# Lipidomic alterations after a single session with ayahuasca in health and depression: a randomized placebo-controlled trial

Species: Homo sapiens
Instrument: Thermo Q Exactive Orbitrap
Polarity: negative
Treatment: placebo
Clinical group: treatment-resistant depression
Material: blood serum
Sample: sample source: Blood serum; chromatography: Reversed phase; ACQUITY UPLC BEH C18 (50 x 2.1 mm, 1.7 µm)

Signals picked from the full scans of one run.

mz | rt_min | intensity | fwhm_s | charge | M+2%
414.8870 | 0.70 | 2.4e5 | 11 | - | -
143.9913 | 0.70 | 8.5e4 | 15 | - | -
297.0079 | 0.70 | 7.6e4 | 12 | - | -
387.0258 | 0.70 | 7.4e4 | 6 | - | -
314.9822 | 0.70 | 7.2e4 | 7 | - | -
336.9095 | 0.71 | 1.6e5 | 7 | - | -
255.9603 | 0.71 | 1.1e5 | 14 | - | -
276.9430 | 0.71 | 1.1e5 | 11 | - | -
537.3470 | 0.71 | 7.3e4 | 8 | - | -
290.9060 | 0.72 | 3.5e5 | 3 | - | -
269.9010 | 0.72 | 1.9e5 | 3 | - | -
381.0094 | 0.72 | 8.8e4 | 9 | - | -
192.9469 | 0.74 | 1.0e5 | 4 | - | -
252.8842 | 0.75 | 4.3e5 | 4 | - | -
191.0198 | 0.75 | 4.2e5 | 3 | - | -
256.9194 | 0.75 | 3.8e5 | 6 | - | -
169.8339 | 0.75 | 3.6e5 | 4 | - | -
192.9586 | 0.75 | 3.6e5 | 7 | - | -
230.0127 | 0.75 | 3.4e5 | 4 | - | -
126.9051 | 0.75 | 3.4e5 | 4 | - | -
245.0489 | 0.75 | 2.6e5 | 4 | - | -
171.8315 | 0.75 | 2.3e5 | 4 | - | -
165.0054 | 0.75 | 1.8e5 | 6 | - | -
181.0004 | 0.75 | 1.7e5 | 4 | - | -
133.9917 | 0.75 | 1.7e5 | 4 | - | -
410.7320 | 0.75 | 1.4e5 | 4 | - | -
468.6910 | 0.75 | 1.3e5 | 4 | - | -
350.7765 | 0.75 | 1.3e5 | 4 | - | -
189.0769 | 0.75 | 1.2e5 | 5 | - | -
229.1444 | 0.75 | 1.0e5 | 7 | - | -
230.9968 | 0.75 | 1.0e5 | 4 | - | -
432.0140 | 0.75 | 9.9e4 | 4 | - | -
144.9621 | 0.75 | 9.5e4 | 3 | - | -
378.7874 | 0.75 | 8.5e4 | 4 | - | -
586.6049 | 0.75 | 8.3e4 | 3 | - | -
246.0077 | 0.75 | 6.8e4 | 4 | - | -
247.0823 | 0.75 | 6.7e4 | 4 | - | -
282.9711 | 0.76 | 4.1e5 | 7 | - | -
213.0224 | 0.76 | 3.9e5 | 4 | - | -
174.9375 | 0.76 | 3.8e5 | 3 | - | -
156.9158 | 0.76 | 3.8e5 | 4 | - | -
152.8837 | 0.76 | 3.6e5 | 4 | - | -
425.0534 | 0.76 | 3.2e5 | 5 | 1 | 44
136.8632 | 0.76 | 3.2e5 | 4 | - | -
189.0406 | 0.76 | 3.2e5 | 4 | - | -
132.9544 | 0.76 | 3.0e5 | 4 | - | -
216.9094 | 0.76 | 2.7e5 | 4 | - | -
147.0299 | 0.76 | 2.4e5 | 5 | - | -
212.8774 | 0.76 | 2.3e5 | 3 | - | -
437.1452 | 0.76 | 2.3e5 | 3 | - | -
202.9970 | 0.76 | 2.1e5 | 4 | - | -
115.0037 | 0.76 | 1.9e5 | 4 | - | -
201.0768 | 0.76 | 1.7e5 | 13 | - | -
243.0873 | 0.76 | 1.7e5 | 4 | - | -
318.8320 | 0.76 | 1.7e5 | 4 | - | -
203.0926 | 0.76 | 1.5e5 | 5 | - | -
141.0031 | 0.76 | 1.5e5 | 3 | - | -
135.8948 | 0.76 | 1.5e5 | 4 | - | -
376.7902 | 0.76 | 1.4e5 | 3 | - | -
251.9809 | 0.76 | 1.4e5 | 9 | - | -
231.0332 | 0.76 | 1.4e5 | 4 | - | -
168.9142 | 0.76 | 1.4e5 | 3 | - | -
199.0612 | 0.76 | 1.0e5 | 3 | - | -
229.0716 | 0.76 | 1.0e5 | 3 | - | -
383.1537 | 0.76 | 9.9e4 | 3 | - | -
204.9940 | 0.76 | 8.9e4 | 4 | - | -
387.1661 | 0.76 | 8.6e4 | 7 | - | -
296.8118 | 0.76 | 8.5e4 | 3 | - | -
357.0076 | 0.76 | 8.3e4 | 5 | - | -
179.0713 | 0.76 | 8.0e4 | 7 | - | -
329.1522 | 0.76 | 8.0e4 | 3 | - | -
434.7490 | 0.76 | 7.7e4 | 3 | - | -
345.1554 | 0.76 | 7.7e4 | 14 | - | -
283.9709 | 0.76 | 6.8e4 | 5 | - | -
263.1039 | 0.77 | 4.4e5 | 3 | - | -
268.8011 | 0.77 | 4.1e5 | 4 | - | -
236.8563 | 0.77 | 3.9e5 | 4 | - | -
136.8917 | 0.77 | 3.8e5 | 4 | - | -
176.9007 | 0.77 | 3.8e5 | 5 | - | -
150.8866 | 0.77 | 3.5e5 | 4 | - | -
255.0875 | 0.77 | 3.5e5 | 4 | - | -
167.8367 | 0.77 | 3.3e5 | 5 | - | -
245.1030 | 0.77 | 3.2e5 | 4 | - | -
294.8149 | 0.77 | 2.8e5 | 4 | - | -
266.8040 | 0.77 | 2.7e5 | 4 | - | -
215.0924 | 0.77 | 2.6e5 | 7 | - | -
292.8181 | 0.77 | 2.5e5 | 4 | - | -
270.7981 | 0.77 | 2.4e5 | 4 | - | -
182.0320 | 0.77 | 2.3e5 | 5 | - | -
140.9865 | 0.77 | 2.1e5 | 6 | - | -
260.8734 | 0.77 | 1.9e5 | 4 | - | -
231.0874 | 0.77 | 1.9e5 | 5 | - | -
227.0926 | 0.77 | 1.7e5 | 4 | - | -
215.1288 | 0.77 | 1.7e5 | 5 | - | -
131.0350 | 0.77 | 1.6e5 | 7 | - | -
194.9277 | 0.77 | 1.6e5 | 3 | - | -
133.0143 | 0.77 | 1.5e5 | 4 | - | -
257.1029 | 0.77 | 1.5e5 | 7 | - | -
229.1082 | 0.77 | 1.5e5 | 5 | - | -
259.1188 | 0.77 | 1.4e5 | 6 | - | -
352.7736 | 0.77 | 1.4e5 | 4 | - | -
273.0981 | 0.77 | 1.3e5 | 5 | - | -
194.9556 | 0.77 | 1.3e5 | 6 | - | -
177.0404 | 0.77 | 1.3e5 | 4 | - | -
175.0612 | 0.77 | 1.3e5 | 5 | - | -
470.6880 | 0.77 | 1.3e5 | 4 | - | -
178.8978 | 0.77 | 1.3e5 | 4 | - | -
191.0561 | 0.77 | 1.3e5 | 6 | - | -
328.7568 | 0.77 | 1.3e5 | 3 | - | -
281.9736 | 0.77 | 1.2e5 | 7 | - | -
412.7291 | 0.77 | 1.2e5 | 3 | - | -
351.1217 | 0.77 | 1.2e5 | 4 | - | -
313.1295 | 0.77 | 1.2e5 | 8 | - | -
243.1601 | 0.77 | 1.2e5 | 10 | - | -
159.0298 | 0.77 | 1.1e5 | 4 | - | -
217.0718 | 0.77 | 1.1e5 | 4 | - | -
528.6460 | 0.77 | 9.9e4 | 4 | - | -
143.0349 | 0.77 | 9.6e4 | 8 | - | -
245.0666 | 0.77 | 9.1e4 | 3 | - | -
301.1292 | 0.77 | 8.4e4 | 21 | - | -
289.1293 | 0.77 | 8.0e4 | 4 | - | -
285.2073 | 0.77 | 7.9e4 | 55 | - | -
287.1138 | 0.77 | 7.9e4 | 4 | - | -
323.0210 | 0.77 | 6.8e4 | 5 | - | -
387.2026 | 0.77 | 6.8e4 | 27 | - | -
178.9632 | 0.78 | 4.1e5 | 8 | - | -
369.1741 | 0.78 | 2.5e5 | 5 | - | -
141.0108 | 0.78 | 2.4e5 | 7 | - | -
198.9756 | 0.78 | 1.6e5 | 6 | - | -
181.0508 | 0.78 | 1.5e5 | 4 | - | -
575.2706 | 0.78 | 1.1e5 | 3 | - | -
272.7953 | 0.78 | 9.5e4 | 4 | - | -
261.1344 | 0.78 | 8.6e4 | 19 | - | -
127.0765 | 0.78 | 7.1e4 | 23 | - | -
249.1495 | 0.78 | 7.1e4 | 33 | - | -
290.9058 | 0.80 | 3.9e5 | 3 | - | -
315.1451 | 0.80 | 3.0e5 | 5 | - | -
412.8739 | 0.80 | 2.3e5 | 4 | - | -
171.0663 | 0.80 | 2.2e5 | 4 | - | -
267.1240 | 0.80 | 2.1e5 | 5 | - | -
230.9166 | 0.80 | 1.5e5 | 7 | - | -
397.2055 | 0.80 | 1.4e5 | 4 | - | -
372.8861 | 0.80 | 1.4e5 | 4 | - | -
445.2081 | 0.80 | 1.3e5 | 6 | - | -
519.2401 | 0.80 | 1.2e5 | 8 | - | -
290.8835 | 0.80 | 1.2e5 | 9 | - | -
350.8500 | 0.80 | 9.8e4 | 4 | - | -
282.9482 | 0.81 | 2.1e5 | 12 | - | -
140.9129 | 0.81 | 1.7e5 | 7 | - | -
125.0432 | 0.81 | 9.9e4 | 51 | - | -
362.9818 | 0.81 | 8.9e4 | 6 | - | -
167.0713 | 0.81 | 7.0e4 | 28 | - | -
185.0820 | 0.82 | 3.1e5 | 7 | - | -
213.0128 | 0.82 | 2.2e5 | 3 | - | -
142.9098 | 0.82 | 1.0e5 | 19 | - | -
145.0870 | 0.82 | 1.0e5 | 21 | - | -
141.0111 | 0.83 | 4.0e5 | 7 | - | -
149.0608 | 0.83 | 1.6e5 | 7 | - | -
117.0558 | 0.83 | 1.5e5 | 9 | - | -
146.9590 | 0.83 | 1.0e5 | 5 | - | -
137.0356 | 0.83 | 7.6e4 | 4 | - | -
140.9737 | 0.85 | 1.7e5 | 10 | - | -
144.0276 | 0.85 | 1.7e5 | 4 | - | -
103.0401 | 0.85 | 1.0e5 | 10 | - | -
172.9497 | 0.85 | 7.8e4 | 5 | - | -
311.1402 | 0.86 | 2.5e5 | 6 | 1 | -
181.0095 | 0.86 | 1.4e5 | 21 | - | -
309.1710 | 0.86 | 9.9e4 | 4 | - | -
371.1704 | 0.86 | 7.8e4 | 21 | - | -
185.1296 | 0.86 | 7.2e4 | 4 | - | -
209.0671 | 0.86 | 7.1e4 | 38 | - | -
261.0151 | 0.87 | 4.3e5 | 4 | - | -
141.0215 | 0.87 | 3.7e5 | 34 | - | -
242.1762 | 0.87 | 3.6e5 | 5 | - | -
146.0459 | 0.87 | 2.3e5 | 6 | - | -
224.0233 | 0.87 | 2.2e5 | 32 | - | -
478.9339 | 0.87 | 1.8e5 | 34 | - | -
125.9001 | 0.87 | 1.4e5 | 15 | - | -
187.1340 | 0.87 | 1.1e5 | 17 | - | -
263.0124 | 0.87 | 1.0e5 | 9 | - | -
163.0764 | 0.87 | 8.9e4 | 21 | - | -
334.9927 | 0.87 | 8.9e4 | 35 | - | -
136.9360 | 0.87 | 8.3e4 | 20 | - | -
172.9652 | 0.87 | 7.9e4 | 7 | - | -
220.1465 | 0.87 | 7.1e4 | 4 | - | -
375.1787 | 0.88 | 3.4e5 | 4 | 1 | -
269.1314 | 0.88 | 2.9e5 | 5 | 1 | -
141.0611 | 0.88 | 2.2e5 | 7 | - | -
275.0263 | 0.88 | 1.9e5 | 47 | - | -
221.1547 | 0.88 | 1.9e5 | 5 | - | -
449.1499 | 0.88 | 1.6e5 | 4 | - | -
297.0080 | 0.88 | 1.2e5 | 33 | - | -
500.9161 | 0.88 | 1.1e5 | 22 | - | -
440.9492 | 0.88 | 1.0e5 | 30 | - | -
452.0726 | 0.88 | 7.2e4 | 23 | - | -
116.9286 | 0.88 | 7.0e4 | 12 | - | -
148.9800 | 0.88 | 6.9e4 | 5 | - | -
351.2192 | 0.88 | 6.7e4 | 3 | - | -
209.9690 | 0.89 | 4.0e5 | 8 | - | -
236.1054 | 0.89 | 3.3e5 | 4 | - | -
